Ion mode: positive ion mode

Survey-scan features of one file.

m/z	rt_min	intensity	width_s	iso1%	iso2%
389.214	3.14	9.1e0	4	-	-
379.133	3.15	1.1e1	3	-	-
111.987	3.18	1.7e1	9	-	-
112.961	3.20	1.3e1	6	-	-
146.061	3.22	5.2e1	2	-	-
281.103	3.22	3.4e1	3	-	-
221.087	3.23	1.3e1	3	-	-
406.132	3.25	2.5e1	3	-	-
158.006	3.26	1.2e1	11	-	-
599.165	3.27	1.2e1	5	-	-
562.248	3.28	3.8e1	3	-	-
128.953	3.31	5.0e1	42	-	-
111.989	3.31	9.9e0	4	-	-
112.958	3.31	1.5e1	3	-	-
186.961	3.33	3.1e1	6	-	-
115.970	3.33	1.4e1	8	-	-
156.973	3.33	9.1e0	4	-	-
441.097	3.34	2.5e1	4	-	-
169.052	3.34	1.0e1	3	-	-
375.235	3.34	1.0e1	3	-	-
305.159	3.35	2.6e1	4	-	-
757.218	3.36	4.1e1	4	-	-
573.249	3.37	1.6e1	3	-	-
263.144	3.37	1.0e1	3	-	-
727.213	3.37	1.0e1	4	-	-
111.981	3.38	1.4e1	7	-	-
117.935	3.38	1.2e1	6	-	-
551.915	3.42	1.6e1	3	56	-
145.931	3.44	1.3e1	9	-	-
139.028	3.44	9.1e0	9	-	-
186.960	3.45	2.9e1	4	-	-
147.042	3.45	9.1e0	4	-	-
100.511	3.45	9.1e0	7	-	-
186.955	3.46	3.2e1	10	-	-
158.002	3.46	1.2e1	4	-	-
197.084	3.48	1.3e1	3	-	-
111.981	3.49	2.0e1	2	-	-
112.018	3.49	1.2e1	4	-	-
143.958	3.49	1.0e1	3	-	-
262.111	3.51	1.4e1	2	-	-
374.232	3.52	2.2e1	3	-	-
169.975	3.52	1.1e1	4	-	-
114.971	3.53	1.3e1	7	-	-
156.971	3.55	1.5e1	5	-	-
186.959	3.56	3.6e1	6	-	-
702.208	3.56	3.2e1	4	-	-
127.077	3.56	2.8e1	4	-	-
233.985	3.56	1.8e1	2	-	-
112.958	3.56	1.0e1	6	-	-
117.091	3.57	2.7e1	3	-	-
743.203	3.58	2.1e1	4	-	-
594.797	3.58	1.6e1	3	-	-
111.986	3.59	1.7e1	6	-	-
158.004	3.59	1.3e1	5	-	-
159.967	3.59	1.1e1	5	-	-
112.017	3.60	1.1e1	8	-	-
141.961	3.62	3.8e1	14	-	-
681.071	3.62	3.1e1	3	-	-
338.554	3.62	2.8e1	3	-	-
635.071	3.63	4.9e1	3	-	-
675.091	3.63	1.6e1	3	-	-
427.161	3.64	2.2e1	2	-	-
130.160	3.64	2.0e1	3	-	-
633.075	3.64	1.2e1	3	-	-
579.139	3.64	5.1e1	4	-	-
145.935	3.64	1.5e1	4	-	-
186.961	3.65	3.5e1	13	-	-
693.070	3.65	2.1e1	4	-	-
111.986	3.68	1.5e1	9	-	-
728.208	3.68	1.4e1	3	-	-
295.162	3.69	2.3e1	2	-	-
449.109	3.70	4.6e1	5	-	-
452.170	3.70	1.8e1	3	-	-
401.162	3.72	4.1e1	3	-	-
621.211	3.72	2.5e1	4	-	-
147.047	3.72	2.0e1	3	-	-
280.072	3.72	9.1e0	3	-	-
158.006	3.73	1.7e1	7	-	-
141.960	3.75	3.6e1	5	-	-
420.251	3.75	1.3e1	3	-	-
727.202	3.77	1.4e1	3	-	-
110.018	3.79	1.2e1	6	-	-
236.942	3.79	1.1e1	4	-	-
112.017	3.79	1.1e1	8	-	-
171.995	3.80	1.2e1	3	-	-
139.025	3.80	1.0e1	8	-	-
743.202	3.81	3.1e1	3	-	-
597.142	3.82	4.0e1	4	-	-
614.153	3.82	2.5e1	3	-	-
609.597	3.82	1.2e1	3	-	-
681.066	3.83	4.8e1	5	-	-
1183.282	3.83	4.4e1	3	-	-
1163.315	3.83	2.2e1	3	-	-
177.057	3.84	1.6e1	4	-	-
339.044	3.84	1.4e1	4	-	-
145.931	3.85	1.3e1	8	-	-
678.066	3.85	1.0e1	3	-	-
114.970	3.85	9.1e0	4	-	-
128.955	3.86	5.0e1	6	-	-
141.962	3.86	4.3e1	7	-	-
